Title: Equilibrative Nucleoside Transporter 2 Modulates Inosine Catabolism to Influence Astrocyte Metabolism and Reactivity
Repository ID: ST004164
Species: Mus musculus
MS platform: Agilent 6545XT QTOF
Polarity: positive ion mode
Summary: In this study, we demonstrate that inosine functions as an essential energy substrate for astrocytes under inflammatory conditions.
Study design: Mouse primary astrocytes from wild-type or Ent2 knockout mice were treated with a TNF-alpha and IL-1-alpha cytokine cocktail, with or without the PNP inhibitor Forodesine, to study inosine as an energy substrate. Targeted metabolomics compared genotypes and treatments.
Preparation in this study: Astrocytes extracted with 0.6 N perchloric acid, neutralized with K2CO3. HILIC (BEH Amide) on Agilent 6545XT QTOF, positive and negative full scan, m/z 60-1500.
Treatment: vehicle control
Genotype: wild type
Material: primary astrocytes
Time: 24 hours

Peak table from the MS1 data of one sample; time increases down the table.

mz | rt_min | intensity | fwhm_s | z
979.481 | 6.10 | 3.5e2 | 2 | -
463.316 | 6.10 | 3.2e2 | 8 | -
164.929 | 6.11 | 3.6e2 | 8 | -
180.904 | 6.11 | 6.1e2 | 10 | -
107.086 | 6.11 | 4.1e2 | 39 | -
429.239 | 6.11 | 3.9e2 | 17 | -
218.859 | 6.11 | 3.6e2 | 8 | -
144.113 | 6.12 | 3.2e2 | 8 | -
160.901 | 6.13 | 6.2e2 | 12 | -
203.222 | 6.13 | 4.0e2 | 5 | -
437.302 | 6.13 | 2.9e2 | 15 | -
121.040 | 6.14 | 2.6e2 | 5 | -
153.091 | 6.15 | 4.4e2 | 74 | -
144.927 | 6.15 | 4.0e2 | 12 | -
195.138 | 6.15 | 2.9e2 | 4 | -
98.975 | 6.16 | 4.8e2 | 6 | -
139.095 | 6.16 | 3.4e2 | 9 | -
522.930 | 6.16 | 1.1e3 | 3 | -
506.956 | 6.16 | 1.1e3 | 3 | -
544.912 | 6.16 | 8.0e2 | 2 | -
137.097 | 6.18 | 4.3e2 | 12 | -
119.087 | 6.18 | 4.0e2 | 14 | -
258.110 | 6.19 | 6.0e2 | 8 | -
114.066 | 6.20 | 3.9e2 | 3 | -
586.254 | 6.20 | 3.2e2 | 2 | -
235.060 | 6.20 | 2.8e2 | 4 | -
669.077 | 6.21 | 8.4e2 | 4 | -
375.098 | 6.21 | 8.0e2 | 7 | -
744.081 | 6.21 | 7.6e2 | 3 | -
935.969 | 6.21 | 7.3e2 | 3 | 2
810.134 | 6.21 | 5.1e2 | 3 | -
124.076 | 6.21 | 4.5e2 | 12 | -
624.316 | 6.21 | 4.1e2 | 2 | 3
671.073 | 6.21 | 3.9e2 | 3 | -
130.050 | 6.21 | 7.0e2 | 5 | -
484.116 | 6.21 | 6.6e2 | 4 | -
109.065 | 6.21 | 4.5e2 | 4 | -
99.099 | 6.21 | 3.7e2 | 17 | -
84.045 | 6.22 | 8.8e2 | 7 | -
657.121 | 6.22 | 8.5e2 | 6 | -
359.124 | 6.22 | 5.5e2 | 16 | -
195.138 | 6.22 | 3.6e2 | 9 | -
154.086 | 6.22 | 3.2e2 | 5 | -
673.095 | 6.23 | 1.1e3 | 5 | -
307.083 | 6.23 | 9.6e2 | 5 | 1
124.086 | 6.23 | 3.5e2 | 14 | -
689.068 | 6.23 | 3.2e2 | 4 | -
711.050 | 6.23 | 2.7e2 | 4 | -
205.035 | 6.24 | 4.5e2 | 13 | -
337.141 | 6.24 | 4.0e2 | 7 | -
695.077 | 6.25 | 5.1e2 | 5 | -
113.060 | 6.25 | 4.8e2 | 159 | -
446.134 | 6.25 | 4.2e2 | 4 | -
123.117 | 6.25 | 4.1e2 | 10 | -
281.048 | 6.25 | 3.4e2 | 2 | -
111.080 | 6.26 | 5.5e2 | 21 | -
143.154 | 6.27 | 5.1e2 | 21 | -
180.998 | 6.27 | 3.8e2 | 9 | -
90.935 | 6.27 | 3.6e2 | 22 | -
196.877 | 6.29 | 5.2e2 | 15 | -
139.095 | 6.30 | 2.7e2 | 4 | -
629.243 | 6.30 | 4.6e2 | 4 | -
155.070 | 6.30 | 4.2e2 | 4 | -
123.055 | 6.30 | 3.9e2 | 18 | -
164.929 | 6.31 | 3.3e2 | 9 | -
165.054 | 6.31 | 3.2e2 | 7 | -
135.044 | 6.31 | 3.1e2 | 6 | -
421.328 | 6.31 | 3.0e2 | 13 | -
157.169 | 6.31 | 2.9e2 | 5 | -
103.955 | 6.32 | 1.3e3 | 44 | -
142.142 | 6.32 | 3.3e2 | 7 | -
581.186 | 6.34 | 6.7e2 | 3 | -
505.972 | 6.35 | 6.1e2 | 4 | -
425.362 | 6.35 | 3.9e2 | 22 | -
483.990 | 6.35 | 1.3e3 | 4 | -
105.954 | 6.35 | 5.4e2 | 50 | -
437.302 | 6.35 | 3.0e2 | 24 | -
413.212 | 6.36 | 5.6e2 | 5 | -
153.138 | 6.36 | 4.9e2 | 145 | -
85.065 | 6.36 | 4.4e2 | 10 | -
131.089 | 6.36 | 3.7e2 | 9 | -
121.064 | 6.36 | 2.6e2 | 3 | -
55.054 | 6.37 | 4.3e2 | 41 | -
95.024 | 6.37 | 3.5e2 | 2 | -
180.904 | 6.38 | 6.5e2 | 27 | -
320.217 | 6.38 | 4.4e2 | 7 | -
67.055 | 6.38 | 4.1e2 | 5 | -
250.987 | 6.38 | 3.3e2 | 3 | -
82.065 | 6.39 | 8.3e2 | 123 | -
102.091 | 6.39 | 4.5e2 | 5 | -
246.155 | 6.40 | 6.3e2 | 7 | -
101.060 | 6.40 | 4.6e2 | 57 | -
251.982 | 6.40 | 4.1e2 | 10 | -
119.087 | 6.40 | 3.1e2 | 10 | -
112.076 | 6.40 | 4.6e2 | 29 | -
111.044 | 6.40 | 3.2e2 | 2 | -
202.886 | 6.40 | 2.6e2 | 3 | -
94.065 | 6.41 | 3.4e2 | 11 | -
183.102 | 6.41 | 3.0e2 | 5 | -
176.875 | 6.42 | 3.7e2 | 21 | -
147.169 | 6.42 | 2.9e2 | 4 | -
138.066 | 6.44 | 7.8e2 | 59 | -
152.070 | 6.44 | 4.5e2 | 90 | -
73.085 | 6.44 | 3.8e2 | 15 | -
463.317 | 6.44 | 3.3e2 | 16 | -
218.859 | 6.44 | 2.7e2 | 5 | -
156.139 | 6.45 | 3.4e2 | 3 | -
545.977 | 6.47 | 1.1e3 | 6 | -
561.952 | 6.47 | 6.7e2 | 5 | -
583.933 | 6.47 | 5.6e2 | 5 | -
205.035 | 6.47 | 3.0e2 | 8 | -
429.240 | 6.48 | 3.4e2 | 6 | -
567.959 | 6.49 | 3.7e2 | 7 | -
98.976 | 6.50 | 5.9e2 | 31 | -
107.086 | 6.50 | 3.6e2 | 13 | -
132.076 | 6.52 | 3.8e2 | 18 | -
111.080 | 6.54 | 5.0e2 | 4 | -
165.054 | 6.54 | 3.1e2 | 10 | -
100.076 | 6.55 | 8.1e2 | 9 | -
85.065 | 6.55 | 2.8e2 | 3 | -
140.056 | 6.55 | 5.2e2 | 10 | -
112.061 | 6.55 | 4.2e2 | 6 | -
171.149 | 6.56 | 1.2e3 | 8 | -
111.044 | 6.56 | 2.7e2 | 7 | -
113.046 | 6.57 | 5.6e2 | 17 | -
427.377 | 6.57 | 3.7e2 | 26 | -
109.064 | 6.57 | 3.5e2 | 3 | -
124.086 | 6.57 | 3.1e2 | 5 | -
218.859 | 6.58 | 3.7e2 | 11 | -
484.276 | 6.59 | 1.2e3 | 6 | 1
196.877 | 6.60 | 3.5e2 | 20 | -
243.143 | 6.60 | 7.4e2 | 7 | -
250.987 | 6.61 | 3.7e2 | 22 | -
240.170 | 6.61 | 3.0e2 | 5 | -
99.099 | 6.61 | 2.9e2 | 3 | -
463.317 | 6.61 | 2.9e2 | 3 | -
129.102 | 6.62 | 5.6e2 | 62 | -
122.096 | 6.62 | 4.7e2 | 110 | -
155.070 | 6.62 | 4.2e2 | 77 | -
421.329 | 6.63 | 2.8e2 | 8 | -
359.124 | 6.65 | 3.1e2 | 5 | -
434.261 | 6.65 | 5.9e2 | 8 | -
111.080 | 6.65 | 5.0e2 | 4 | -
127.075 | 6.65 | 4.6e2 | 56 | -
84.045 | 6.66 | 3.8e2 | 24 | -
172.181 | 6.66 | 2.5e2 | 4 | -
251.982 | 6.67 | 3.5e2 | 16 | -
108.080 | 6.67 | 3.4e2 | 4 | -
222.112 | 6.69 | 7.3e2 | 102 | -
124.076 | 6.70 | 3.4e2 | 4 | -
195.137 | 6.72 | 2.8e2 | 9 | -
142.948 | 6.73 | 3.4e2 | 5 | -
111.044 | 6.73 | 2.8e2 | 5 | -
160.901 | 6.74 | 1.1e3 | 99 | -
85.065 | 6.74 | 3.6e2 | 5 | -
56.049 | 6.75 | 2.9e2 | 4 | -
55.054 | 6.76 | 6.5e2 | 23 | -
142.122 | 6.77 | 3.0e2 | 4 | -
124.086 | 6.77 | 2.8e2 | 7 | -
139.095 | 6.77 | 2.7e2 | 10 | -
263.170 | 6.78 | 3.7e2 | 16 | -
244.148 | 6.79 | 3.4e2 | 17 | -
159.168 | 6.80 | 8.2e2 | 143 | -
180.998 | 6.80 | 2.9e2 | 6 | -
142.031 | 6.80 | 3.5e2 | 13 | -
117.103 | 6.82 | 7.5e2 | 7 | -
173.074 | 6.83 | 1.3e3 | 20 | -
100.076 | 6.85 | 9.4e2 | 8 | -
325.160 | 6.85 | 3.9e2 | 6 | -
137.097 | 6.85 | 3.6e2 | 9 | -
142.142 | 6.85 | 3.3e2 | 6 | -
123.055 | 6.87 | 2.6e2 | 2 | -
132.076 | 6.89 | 3.0e2 | 6 | -
176.875 | 6.90 | 4.1e2 | 16 | -
119.087 | 6.91 | 3.3e2 | 22 | -
359.123 | 6.92 | 4.0e2 | 8 | -
143.118 | 6.93 | 3.0e2 | 2 | -
143.154 | 6.94 | 4.4e2 | 36 | -
250.987 | 6.94 | 4.0e2 | 44 | -
198.197 | 6.95 | 8.2e2 | 106 | -
101.060 | 6.95 | 3.8e2 | 21 | -
137.097 | 6.95 | 2.7e2 | 5 | -
172.181 | 6.95 | 3.1e2 | 5 | -
195.122 | 6.95 | 3.1e2 | 12 | -
128.126 | 6.95 | 2.9e2 | 3 | -
187.144 | 6.96 | 5.5e2 | 9 | -
112.076 | 6.96 | 4.3e2 | 45 | -
231.189 | 6.97 | 6.9e2 | 10 | -
164.929 | 6.97 | 3.6e2 | 51 | -
429.239 | 6.98 | 2.7e2 | 14 | -
183.102 | 6.99 | 3.2e2 | 11 | -
124.076 | 7.00 | 5.8e2 | 30 | -
237.195 | 7.00 | 2.8e2 | 5 | -
130.142 | 7.01 | 5.1e2 | 112 | -
212.094 | 7.01 | 3.4e2 | 18 | -
195.122 | 7.01 | 2.5e2 | 3 | -
156.139 | 7.02 | 3.3e2 | 3 | -
195.138 | 7.03 | 3.3e2 | 8 | -
132.076 | 7.03 | 2.8e2 | 3 | -
90.935 | 7.03 | 2.4e2 | 4 | -
